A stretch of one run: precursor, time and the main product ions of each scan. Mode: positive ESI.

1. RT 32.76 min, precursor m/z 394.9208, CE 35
148.865	295
150.024	244
158.029	315
239.200	392
268.982	283
339.025	290
351.203	440
352.067	417
353.984	422
367.091	266
371.902	393
377.054	999
379.217	552
385.908	255

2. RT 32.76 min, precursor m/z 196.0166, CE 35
88.943	33
133.154	43
138.057	999
139.039	132
151.101	57
151.966	63
154.870	626
162.990	51
177.095	41
178.124	95

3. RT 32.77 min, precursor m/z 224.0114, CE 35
148.810	36
152.097	87
153.076	106
182.917	999
193.080	40
196.013	96
200.983	98
205.243	110
206.127	92
207.089	363
207.967	63
209.885	57

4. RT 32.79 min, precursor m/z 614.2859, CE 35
195.198	129
396.754	570
474.389	442
521.197	71
566.265	207
567.695	115
569.621	244
572.699	652
583.209	255
591.730	628
594.063	664
595.686	292
596.472	999
597.218	119

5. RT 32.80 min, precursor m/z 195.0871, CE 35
89.009	119
133.057	136
138.045	999
151.132	42
153.919	40
177.108	115

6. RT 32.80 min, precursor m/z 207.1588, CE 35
89.086	298
132.991	643
145.011	325
147.136	30
151.001	999
165.191	39
166.020	68
179.093	44
189.021	101

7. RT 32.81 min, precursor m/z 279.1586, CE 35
149.040	402
166.935	445
201.153	47
204.791	999
215.042	37
235.077	43
251.006	47
261.116	156
263.018	33
264.130	34

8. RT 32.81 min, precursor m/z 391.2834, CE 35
148.985	999
150.052	656
156.146	42
166.990	347
168.000	78
260.317	62
278.923	73
280.156	224
315.978	101
347.237	96
350.199	41
368.239	42
374.065	157
375.059	148

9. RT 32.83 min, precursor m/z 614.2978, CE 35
356.899	67
468.178	161
474.408	217
500.028	195
514.728	72
546.132	101
567.020	201
568.091	999
569.636	358
577.994	67
586.237	203
590.372	436
591.771	327
596.201	862

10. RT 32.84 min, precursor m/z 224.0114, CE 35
151.998	36
153.064	94
165.114	34
182.977	999
200.908	85
204.972	32
206.099	68
207.037	241
208.139	40

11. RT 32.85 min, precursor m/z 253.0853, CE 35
133.930	106
151.085	693
175.067	177
177.005	154
195.130	295
197.112	307
207.042	191
211.224	118
212.092	201
225.129	570
232.138	216
235.211	999
237.133	146
243.770	113

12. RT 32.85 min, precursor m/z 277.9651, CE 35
184.979	34
231.248	103
232.223	42
235.124	999
236.253	282
237.013	476
249.171	41
259.281	172
260.029	240
263.035	35

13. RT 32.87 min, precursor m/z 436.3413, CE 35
226.888	66
241.104	38
283.270	115
366.337	35
374.299	49
375.095	45
382.206	79
391.084	399
392.055	999
395.762	135
401.374	67
413.950	39
418.725	102
419.724	150

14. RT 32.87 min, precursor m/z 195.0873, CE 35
89.013	166
109.978	34
133.007	205
138.048	999
151.026	65
154.031	51
163.064	36
176.964	146

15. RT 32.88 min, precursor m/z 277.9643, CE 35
195.202	45
231.000	54
235.250	999
236.778	858
242.264	62
259.992	192

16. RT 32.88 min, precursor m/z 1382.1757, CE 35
1300.045	736
1363.574	999

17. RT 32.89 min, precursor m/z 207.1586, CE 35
89.002	257
119.000	32
133.015	691
145.059	439
150.971	999
161.020	56
165.054	30
165.984	102
179.044	37
189.134	104

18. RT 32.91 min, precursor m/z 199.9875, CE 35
158.881	999

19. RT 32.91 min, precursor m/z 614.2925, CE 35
358.054	325
364.933	253
488.211	358
509.474	265
531.896	373
547.018	202
567.128	393
577.534	365
578.873	196
594.612	562
595.957	530
596.857	999
600.137	217
605.948	888

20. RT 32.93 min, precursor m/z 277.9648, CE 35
119.021	39
174.895	43
215.195	52
232.182	65
235.131	999
236.086	365
236.965	686
241.106	46
248.965	41
255.083	54
257.090	42
258.940	111
259.938	195
266.180	82

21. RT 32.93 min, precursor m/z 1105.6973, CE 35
1019.919	647
1054.702	999
1088.101	586

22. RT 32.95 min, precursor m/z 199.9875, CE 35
158.928	999

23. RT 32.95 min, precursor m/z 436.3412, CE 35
278.969	35
332.106	37
333.061	36
391.185	999
394.826	49
415.314	40

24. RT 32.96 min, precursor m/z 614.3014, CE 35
314.956	318
533.334	414
552.661	398
567.091	480
569.103	670
570.720	78
572.128	177
576.927	391
577.780	627
587.020	220
590.735	71
596.173	236
598.227	999

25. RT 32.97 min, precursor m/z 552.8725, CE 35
174.887	114
308.224	101
405.383	180
491.016	49
506.436	266
514.703	60
516.207	209
520.463	203
527.768	180
535.411	999
543.883	232

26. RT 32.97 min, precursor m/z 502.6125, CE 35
308.143	168
308.891	261
319.896	400
328.301	410
340.279	209
368.240	372
390.152	179
447.681	552
474.789	195
479.780	188
483.985	760
485.068	999
485.901	165
494.056	240

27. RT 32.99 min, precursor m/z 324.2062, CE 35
212.154	33
268.161	999

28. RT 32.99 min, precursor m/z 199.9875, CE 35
158.831	999

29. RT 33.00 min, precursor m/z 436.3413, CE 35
148.954	36
278.960	56
390.266	127
391.005	999
395.017	38
417.927	33
419.072	42

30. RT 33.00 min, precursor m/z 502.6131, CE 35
161.197	84
379.399	179
398.114	485
430.234	69
434.778	400
439.916	261
446.363	365
456.223	959
457.964	479
459.834	353
461.305	170
466.909	77
484.041	842
484.944	999

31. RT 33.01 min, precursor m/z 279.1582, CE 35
112.854	36
135.140	51
149.111	483
166.967	626
184.893	33
201.010	81
204.984	999
216.245	35
221.018	87
233.271	38
237.971	183
243.272	96
260.892	220

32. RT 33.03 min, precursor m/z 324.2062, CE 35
212.079	32
268.163	999

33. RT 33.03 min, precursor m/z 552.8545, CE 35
324.235	98
411.312	380
413.294	134
448.491	171
504.274	390
506.901	311
508.728	659
517.020	363
531.346	639
534.137	216
535.001	429
535.722	133
543.484	999
549.690	450

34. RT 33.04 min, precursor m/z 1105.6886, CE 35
738.615	999
755.288	317
1062.601	361
1069.344	291

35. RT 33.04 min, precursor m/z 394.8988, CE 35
239.171	193
243.247	135
247.886	143
265.163	183
337.056	203
339.171	999
350.058	170
351.116	382
353.241	348
354.086	801
355.024	266
367.057	193
376.755	479
377.419	513

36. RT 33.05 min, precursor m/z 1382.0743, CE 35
1323.622	999

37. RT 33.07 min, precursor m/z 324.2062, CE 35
212.141	34
268.149	999

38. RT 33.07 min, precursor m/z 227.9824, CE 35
186.861	999
210.100	31

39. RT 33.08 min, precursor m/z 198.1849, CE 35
69.011	327
79.006	282
80.956	572
82.966	999
92.944	412
95.050	482
97.093	575
107.051	488
110.971	332
113.898	230
121.091	502
128.076	217
156.972	734
180.073	280

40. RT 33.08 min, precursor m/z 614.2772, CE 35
311.257	129
519.208	90
542.877	226
544.749	104
568.002	999
572.385	386
573.045	327
575.907	97
577.793	542
585.305	467
589.194	687
594.702	198
595.792	568
596.785	589

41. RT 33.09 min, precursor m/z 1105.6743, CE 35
1077.733	245
1078.518	999

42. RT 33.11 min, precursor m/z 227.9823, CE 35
186.934	999

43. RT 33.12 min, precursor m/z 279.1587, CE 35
149.007	473
166.975	486
181.155	30
201.108	40
203.138	42
205.039	999
219.987	30
221.220	60
223.268	30
233.993	58
256.265	48
261.091	328

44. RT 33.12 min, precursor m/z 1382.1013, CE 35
1353.145	999

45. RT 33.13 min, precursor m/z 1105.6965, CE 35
1068.380	419
1087.615	999
1090.460	224

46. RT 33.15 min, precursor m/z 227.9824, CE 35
186.946	999
209.124	55

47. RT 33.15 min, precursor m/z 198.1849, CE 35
69.049	483
78.949	300
81.027	591
82.985	885
93.052	587
94.982	551
97.033	999
107.007	660
111.059	379
113.996	309
121.101	601
128.039	420
157.005	662
180.121	395

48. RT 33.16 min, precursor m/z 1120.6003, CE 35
878.156	999
879.199	817
1101.972	691

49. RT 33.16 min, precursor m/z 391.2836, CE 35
148.878	999
150.015	224
166.975	293
167.929	149
260.727	71
278.881	46
324.851	70
331.241	75
351.021	167
363.403	37
364.395	101
365.099	90
368.919	44
373.953	257

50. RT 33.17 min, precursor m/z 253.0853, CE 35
151.015	999
177.128	225
193.204	99
195.126	99
197.143	354
208.218	149
210.975	477
212.169	316
212.867	112
224.003	110
225.194	502
234.264	208
235.091	905
238.174	126

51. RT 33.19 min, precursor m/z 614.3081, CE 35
242.039	144
298.253	325
375.095	134
389.886	314
458.117	60
479.947	308
500.025	65
567.568	396
568.725	107
570.854	55
578.178	262
591.431	384
596.009	999
597.025	207

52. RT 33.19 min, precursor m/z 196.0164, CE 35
88.940	36
133.129	49
138.085	999
139.057	163
151.027	58
151.827	60
154.899	690
178.108	67

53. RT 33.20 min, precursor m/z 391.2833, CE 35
148.978	999
150.036	275
167.094	143
265.873	85
279.137	231
279.866	189
345.755	36
351.047	140
363.960	101
370.973	92
373.058	57
373.916	82
384.337	65

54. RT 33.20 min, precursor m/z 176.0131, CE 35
117.909	38
121.156	34
123.158	40
129.971	38
131.965	34
132.962	34
135.000	527
137.089	33
148.099	120
152.878	32
157.948	999

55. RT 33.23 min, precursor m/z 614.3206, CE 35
446.071	483
468.142	760
500.368	449
507.994	185
521.911	211
550.812	332
572.199	150
572.899	504
578.088	397
590.895	329
594.233	150
595.995	277
597.039	999
606.796	575

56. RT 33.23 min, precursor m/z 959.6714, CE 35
913.046	89
918.747	110
927.309	285
935.197	132
941.469	999

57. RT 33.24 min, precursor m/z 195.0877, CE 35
88.955	158
107.064	36
133.020	146
137.986	999
151.186	47
153.813	72
177.201	96

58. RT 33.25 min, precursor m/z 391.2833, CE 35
149.066	999
149.992	335
166.810	168
167.909	61
227.236	49
260.842	145
278.910	146
280.077	175
328.812	67
346.682	112
351.049	114
357.306	49
374.830	283
388.387	85

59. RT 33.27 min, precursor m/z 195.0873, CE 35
89.000	116
110.080	37
133.024	146
137.990	999
151.057	51
153.963	55
177.104	124

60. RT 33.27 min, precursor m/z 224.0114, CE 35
152.069	81
153.065	59
164.949	38
168.164	32
182.917	999
196.043	30
200.825	75
207.091	230
208.063	37

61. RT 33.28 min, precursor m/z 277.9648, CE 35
177.169	77
232.004	78
235.211	999
236.257	343
237.054	540
245.875	30
254.997	62
258.932	76
260.042	155

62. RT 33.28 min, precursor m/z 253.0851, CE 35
99.000	140
151.005	999
151.878	86
175.113	292
176.952	230
195.048	255
197.071	487
207.002	270
211.955	282
217.153	131
225.006	435
225.740	116
235.049	764
244.722	143

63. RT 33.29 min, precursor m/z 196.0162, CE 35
89.040	40
135.126	42
137.995	999
139.131	180
151.108	41
151.914	62
154.963	767
177.075	64
178.013	93

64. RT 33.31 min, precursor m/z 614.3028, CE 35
422.915	161
462.179	183
468.387	135
483.877	323
539.756	144
546.134	135
554.524	153
561.063	249
568.877	169
570.631	264
572.777	361
582.263	217
595.968	999
596.973	469

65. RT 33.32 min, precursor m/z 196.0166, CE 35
133.080	57
137.981	999
139.103	177
151.909	54
155.005	629
172.997	49
177.049	46
178.126	116
183.921	64

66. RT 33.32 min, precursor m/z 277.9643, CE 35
221.220	31
235.164	999
236.256	317
236.983	266
254.853	55
260.086	39

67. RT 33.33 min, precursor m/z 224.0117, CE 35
135.079	30
152.073	40
153.008	136
163.834	34
177.901	62
182.981	999
195.016	43
200.938	76
205.134	47
206.018	92
207.005	316
208.146	46

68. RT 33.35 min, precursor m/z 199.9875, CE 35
158.879	999

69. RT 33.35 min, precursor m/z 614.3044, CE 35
271.235	228
432.283	297
532.730	187
539.941	102
548.298	91
568.018	244
572.374	208
578.090	257
587.177	277
590.460	112
593.608	190
594.830	155
596.183	999
614.304	193

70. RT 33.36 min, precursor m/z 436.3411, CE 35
148.979	55
278.873	63
389.906	35
391.214	999
417.457	36
418.291	50
419.056	43

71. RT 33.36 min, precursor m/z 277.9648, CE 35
190.995	39
217.166	47
232.146	69
235.207	999
236.276	325
237.009	663
253.072	33
259.325	98
260.196	30

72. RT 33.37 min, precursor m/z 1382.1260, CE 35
1327.323	999

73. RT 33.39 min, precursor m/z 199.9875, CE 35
158.867	999

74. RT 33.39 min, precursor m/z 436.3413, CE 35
260.732	38
390.972	999
394.902	61
407.915	38
417.985	106
418.980	31

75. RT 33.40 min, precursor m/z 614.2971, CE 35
386.085	52
436.198	78
498.477	223
524.655	74
538.118	144
567.699	153
577.271	212
579.351	81
583.731	639
592.648	215
596.067	999
597.694	52
601.624	109

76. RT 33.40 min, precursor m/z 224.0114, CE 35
152.084	45
152.973	95
153.880	47
165.091	54
179.837	57
182.916	999
196.165	68
200.976	124
207.079	283
208.109	166

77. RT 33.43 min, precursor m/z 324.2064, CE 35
212.155	32
268.166	999

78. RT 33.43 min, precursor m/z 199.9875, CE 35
158.854	999

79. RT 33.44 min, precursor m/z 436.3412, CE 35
390.992	999
394.698	39
419.731	54

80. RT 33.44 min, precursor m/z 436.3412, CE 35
148.918	49
251.141	30
307.010	49
343.138	37
382.026	69
390.958	299
392.087	999
396.095	49
407.482	39
408.909	37
419.179	225

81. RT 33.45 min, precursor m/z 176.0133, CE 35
129.862	57
132.158	36
132.874	39
134.895	473
146.106	33
147.935	80
152.999	40
158.036	999
158.984	36

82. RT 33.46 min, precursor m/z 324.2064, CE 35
212.159	36
268.161	999

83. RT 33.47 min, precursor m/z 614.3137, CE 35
276.137	175
415.131	325
422.155	177
478.919	198
515.390	526
526.947	158
568.029	230
569.627	169
571.583	142
572.852	999
577.721	833
580.041	308
596.246	288
605.674	220

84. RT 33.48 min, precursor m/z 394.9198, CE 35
235.180	183
263.142	201
265.154	284
266.143	235
277.125	268
283.041	400
315.372	260
348.144	182
352.353	426
354.104	999
359.115	723
376.153	214
377.036	907
377.852	390

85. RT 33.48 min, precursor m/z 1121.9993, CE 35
665.869	129
678.105	67
766.093	39
777.618	50
778.241	183
866.492	82
878.177	327
878.995	44
890.119	376
891.250	99
990.194	999
991.253	149
1104.518	41
1112.325	73

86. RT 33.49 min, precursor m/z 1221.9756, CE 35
514.133	36
646.117	40
667.271	36
778.257	138
866.306	100
878.141	283
879.449	53
890.169	76
976.280	35
978.129	215
979.332	45
990.099	519
1090.161	999
1090.988	101

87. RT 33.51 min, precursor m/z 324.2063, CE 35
212.153	32
268.173	999

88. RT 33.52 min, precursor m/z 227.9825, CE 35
186.976	999

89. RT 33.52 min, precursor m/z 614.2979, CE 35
255.231	101
372.972	125
485.418	278
489.229	99
567.858	591
572.969	677
586.138	245
586.959	176
596.168	751
596.942	149
598.770	186
600.086	999
602.009	74
606.297	176

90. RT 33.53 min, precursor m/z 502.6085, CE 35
428.032	116
431.034	127
431.797	353
441.446	91
446.019	202
455.699	370
457.176	145
459.349	497
460.935	105
464.474	376
481.284	217
481.886	105
484.997	999
493.264	206

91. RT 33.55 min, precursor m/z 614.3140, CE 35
468.687	91
527.157	209
547.683	223
550.221	641
572.266	321
573.289	279
575.574	999
578.163	273
584.310	272
589.742	252
593.841	223
595.606	182
596.992	515
605.592	468

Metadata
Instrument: LTQ-FT (Thermo Fisher Scientific)
Sample: a blank or control run
Project: LC-MS analysis of parsley
